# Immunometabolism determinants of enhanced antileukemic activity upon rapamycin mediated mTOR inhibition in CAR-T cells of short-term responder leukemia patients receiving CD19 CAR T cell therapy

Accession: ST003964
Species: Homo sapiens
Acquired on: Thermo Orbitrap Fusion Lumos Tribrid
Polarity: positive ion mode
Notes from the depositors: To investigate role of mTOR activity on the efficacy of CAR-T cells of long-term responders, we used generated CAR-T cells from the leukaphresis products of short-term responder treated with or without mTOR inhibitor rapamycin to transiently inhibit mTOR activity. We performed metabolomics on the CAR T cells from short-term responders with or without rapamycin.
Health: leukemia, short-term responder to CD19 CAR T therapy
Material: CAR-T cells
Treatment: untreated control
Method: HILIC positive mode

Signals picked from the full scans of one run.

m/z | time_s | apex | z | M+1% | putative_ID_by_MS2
166.087 | 577 | 4.0e6 | - | - |
371.119 | 577 | 2.1e6 | - | - |
118.065 | 577 | 1.5e6 | - | - |
132.052 | 577 | 1.4e6 | 1 | 9 |
104.058 | 578 | 7.8e6 | 1 | 8 |
119.069 | 578 | 2.0e6 | 1 | 10 |
121.084 | 579 | 6.6e7 | 1 | 8 |
120.081 | 579 | 1.9e6 | - | - |
132.102 | 580 | 2.2e6 | - | - | C6H14NO2+
132.102 | 583 | 6.2e6 | 1 | 7 | C6H14NO2+
86.096 | 583 | 2.4e6 | 1 | 6 | C5H12N+
118.086 | 584 | 4.4e7 | 1 | 0 |
119.090 | 584 | 2.5e6 | 1 | 2 |
176.139 | 585 | 2.7e6 | 1 | 8 |
74.096 | 586 | 1.8e6 | - | - |
83.060 | 586 | 1.4e6 | - | - |
269.080 | 587 | 2.5e6 | 1 | 8 | C8H17N2O6S+
218.139 | 587 | 2.2e6 | 1 | 11 |
106.086 | 587 | 2.1e6 | 1 | 5 | Diethanolamine, C4H11NO2 [M+H]+
106.086 | 589 | 1.4e6 | - | - | Diethanolamine, C4H11NO2 [M+H]+
243.001 | 590 | 1.9e6 | 1 | 9 |
265.112 | 590 | 4.5e6 | 1 | 13 | C12H17N4OS+
112.896 | 591 | 4.1e6 | - | - |
238.913 | 592 | 3.5e6 | 1 | 5 |
220.902 | 592 | 2.5e6 | - | - |
726.800 | 592 | 2.0e6 | 1 | 16 |
122.924 | 592 | 1.4e6 | - | - |
822.778 | 592 | 1.4e6 | 1 | 25 |
234.917 | 593 | 2.2e8 | 1 | 4 |
136.940 | 593 | 2.1e8 | 1 | 2 |
332.894 | 593 | 2.0e8 | 1 | 7 |
430.871 | 593 | 4.1e7 | 1 | 9 |
318.879 | 593 | 7.0e6 | 1 | 7 |
336.890 | 593 | 6.5e6 | 1 | 7 |
308.850 | 593 | 2.7e6 | - | - |
434.868 | 593 | 2.2e6 | 1 | 12 |
310.848 | 593 | 1.7e6 | - | - |
528.848 | 593 | 3.1e7 | 1 | 11 |
626.825 | 593 | 1.4e7 | 1 | 14 |
724.802 | 593 | 3.7e6 | - | - |
532.845 | 593 | 2.4e6 | - | - |
514.832 | 593 | 1.7e6 | - | - |
630.822 | 593 | 1.5e6 | 1 | 17 |
316.920 | 596 | 2.5e6 | 1 | 8 |
176.875 | 596 | 2.4e6 | - | - |
208.014 | 596 | 2.3e6 | - | - |
218.943 | 596 | 1.9e6 | - | - |
132.102 | 598 | 1.6e6 | - | - |
118.123 | 599 | 2.4e6 | - | - | C6H16NO+
112.896 | 600 | 2.3e6 | - | - |
74.096 | 600 | 1.5e6 | - | - |
179.035 | 600 | 1.5e6 | 1 | 4 |
118.086 | 601 | 3.0e6 | 1 | 5 |
146.980 | 603 | 3.4e6 | - | - |
146.980 | 606 | 3.4e6 | - | - |
106.086 | 609 | 3.1e6 | 1 | 5 | Diethanolamine, C4H11NO2 [M+H]+
144.982 | 613 | 7.3e6 | - | - |
253.085 | 614 | 9.5e6 | 1 | 9 | C8H17N2O5S+
291.041 | 614 | 2.5e6 | 1 | 8 | C8H16KN2O5S+
118.086 | 614 | 1.7e6 | - | - |
74.096 | 615 | 1.9e6 | 1 | 5 |
273.031 | 619 | 2.8e6 | 1 | 9 |
83.060 | 619 | 1.5e6 | - | - |
235.075 | 620 | 1.1e7 | 1 | 8 | C8H15N2O4S+
204.123 | 620 | 9.0e6 | 1 | 10 | Acetylcarnitine, C9H17NO4 [M+H]+
140.002 | 621 | 2.3e6 | 1 | 5 |
181.029 | 621 | 2.3e6 | - | - |
257.057 | 621 | 2.2e6 | 1 | 9 |
199.001 | 621 | 1.8e6 | - | - |
131.118 | 622 | 4.1e6 | 1 | 12 | 1-Piperazineethanol, C6H14N2O [M+H]+
276.101 | 622 | 2.8e6 | 1 | 10 | C10H18N3O4S+
131.118 | 623 | 8.3e6 | 1 | 6 | 1-Piperazineethanol, C6H14N2O [M+H]+
128.953 | 623 | 1.4e6 | - | - |
202.969 | 624 | 1.5e6 | - | - |
344.985 | 624 | 1.4e6 | - | - |
126.136 | 624 | 4.4e6 | - | - |
284.973 | 624 | 3.9e6 | - | - |
80.131 | 624 | 2.5e6 | - | - |
292.960 | 624 | 2.0e6 | - | - |
366.975 | 624 | 1.4e6 | - | - |
374.963 | 624 | 1.4e6 | - | - |
334.107 | 625 | 2.9e7 | 1 | 10 |
170.100 | 625 | 2.7e7 | 1 | 5 |
416.110 | 625 | 9.9e6 | 1 | 16 |
252.103 | 625 | 7.0e6 | 1 | 10 |
105.996 | 625 | 4.6e6 | - | - |
662.119 | 625 | 3.9e6 | - | - |
744.121 | 625 | 2.2e6 | - | - |
556.995 | 625 | 1.7e6 | - | - |
638.998 | 625 | 1.5e6 | - | - |
498.113 | 625 | 1.0e7 | 1 | 14 |
580.116 | 625 | 7.3e6 | 1 | 17 |
244.954 | 626 | 2.3e6 | - | - |
104.995 | 626 | 2.2e6 | - | - |
500.992 | 627 | 4.0e6 | - | - |
514.973 | 628 | 1.8e6 | - | - |
515.053 | 628 | 1.7e6 | - | - |
556.009 | 628 | 1.5e6 | - | - |
418.989 | 628 | 5.4e6 | - | - |
336.986 | 628 | 4.0e6 | - | - |
172.980 | 628 | 2.0e6 | - | - |
720.516 | 628 | 1.9e6 | - | - |
186.995 | 629 | 6.6e8 | 1 | 4 |
104.992 | 629 | 3.5e8 | - | - |
802.018 | 629 | 4.2e6 | - | - |
638.514 | 629 | 2.7e6 | - | - |
582.995 | 629 | 2.5e6 | - | - |
802.519 | 629 | 1.7e6 | - | - |
518.015 | 629 | 1.4e6 | - | - |
515.007 | 630 | 3.1e8 | 1 | 13 |
597.011 | 630 | 1.4e8 | 1 | 16 |
679.013 | 630 | 6.6e7 | 1 | 19 |
761.016 | 630 | 3.5e7 | 1 | 22 |
843.019 | 630 | 2.0e7 | 1 | 22 |
254.983 | 630 | 1.3e7 | 1 | 8 |
268.999 | 630 | 1.5e9 | 1 | 6 |
351.002 | 630 | 5.2e8 | 1 | 9 |
433.005 | 630 | 4.9e8 | 1 | 11 |
638.012 | 630 | 7.5e6 | - | - |
720.015 | 630 | 5.8e6 | - | - |
884.020 | 630 | 2.2e6 | - | - |
761.517 | 630 | 2.0e6 | - | - |
106.997 | 630 | 1.9e6 | - | - |
597.512 | 630 | 1.5e6 | - | - |
664.998 | 630 | 1.5e6 | - | - |
843.520 | 630 | 1.5e6 | - | - |
105.996 | 631 | 7.8e6 | - | - |
679.515 | 631 | 2.8e6 | - | - |
189.000 | 631 | 5.6e6 | - | - |
186.987 | 631 | 4.3e6 | - | - |
104.988 | 631 | 2.4e6 | - | - |
104.997 | 632 | 2.9e6 | - | - |
178.288 | 632 | 2.2e6 | - | - |
187.003 | 632 | 3.7e6 | - | - |
662.004 | 634 | 2.0e6 | - | - |
744.007 | 634 | 1.9e6 | - | - |
169.986 | 635 | 2.3e7 | 1 | 2 |
333.992 | 635 | 1.9e7 | 1 | 6 |
251.989 | 635 | 1.3e7 | 1 | 5 |
415.995 | 635 | 1.0e7 | 1 | 12 |
148.004 | 635 | 8.6e6 | - | - |
497.998 | 635 | 8.2e6 | 1 | 13 |
580.001 | 635 | 6.7e6 | 1 | 17 |
126.022 | 635 | 2.4e7 | - | - | C2H7NO3S [M+H]+
131.118 | 635 | 1.8e6 | - | - | 1-Piperazineethanol, C6H14N2O [M+H]+
638.999 | 636 | 1.9e6 | - | - |
556.995 | 637 | 2.2e6 | - | - |
284.973 | 638 | 2.4e6 | - | - |
297.989 | 638 | 1.6e6 | - | - |
353.011 | 640 | 1.0e7 | 1 | 13 |
435.013 | 640 | 6.4e6 | 1 | 13 |
189.005 | 641 | 2.1e7 | 1 | 4 |
271.008 | 641 | 1.5e7 | 1 | 7 |
437.023 | 641 | 2.0e6 | 1 | 10 |
249.026 | 641 | 1.9e6 | - | - |
167.023 | 642 | 3.2e7 | 1 | 5 |
333.039 | 642 | 1.2e7 | 1 | 8 |
355.020 | 642 | 9.2e6 | 1 | 9 |
311.057 | 642 | 7.7e6 | 1 | 9 |
499.054 | 642 | 2.9e6 | 1 | 11 |
521.036 | 642 | 2.7e6 | 1 | 16 |
318.048 | 642 | 2.3e6 | 1 | 11 |
174.014 | 643 | 6.5e6 | 1 | 4 |
256.017 | 643 | 2.9e6 | 1 | 10 |
340.029 | 643 | 1.7e6 | 1 | 11 |
338.020 | 643 | 2.4e6 | - | - |
515.007 | 646 | 6.3e6 | 1 | 14 |
241.085 | 646 | 1.8e6 | 1 | 8 | C7H17N2O5S+
597.011 | 647 | 1.7e6 | 1 | 15 |
118.123 | 647 | 1.4e6 | - | - | C6H16NO+
194.118 | 649 | 1.5e6 | - | - |
383.037 | 650 | 2.1e6 | 1 | 9 |
301.034 | 650 | 4.9e6 | 1 | 3 |
219.031 | 651 | 1.3e7 | - | - |
144.982 | 651 | 3.4e6 | - | - |
385.047 | 651 | 2.7e6 | 1 | 4 |
197.049 | 651 | 3.3e7 | - | - |
371.109 | 651 | 7.8e6 | - | - |
167.023 | 651 | 6.9e6 | 1 | 4 |
349.127 | 651 | 6.1e6 | - | - |
363.065 | 651 | 4.1e6 | 1 | 4 |
393.091 | 651 | 4.1e6 | - | - |
341.083 | 651 | 3.4e6 | 1 | 5 |
415.073 | 651 | 2.8e6 | - | - |
268.096 | 651 | 1.8e6 | - | - |
196.046 | 652 | 1.5e6 | - | - |
457.130 | 654 | 1.6e6 | - | - |
543.150 | 654 | 2.1e6 | - | - |
283.070 | 655 | 2.2e7 | 1 | 8 |
365.073 | 655 | 2.9e6 | - | - |
521.168 | 655 | 6.5e6 | 1 | 19 |
759.266 | 655 | 1.9e6 | 1 | 36 |
261.088 | 657 | 2.9e8 | 1 | 8 | C8H18N2O4S [M+Na]+
277.062 | 657 | 5.8e6 | 1 | 10 | C8H18N2O4S [M+K]+
237.091 | 657 | 4.1e6 | 1 | 9 |
239.106 | 657 | 1.1e9 | 1 | 8 |
499.187 | 657 | 9.5e7 | 1 | 18 |
297.159 | 657 | 5.2e7 | 1 | 11 |
737.285 | 657 | 1.9e7 | 1 | 32 |
618.236 | 657 | 1.9e6 | 2 | 41 |
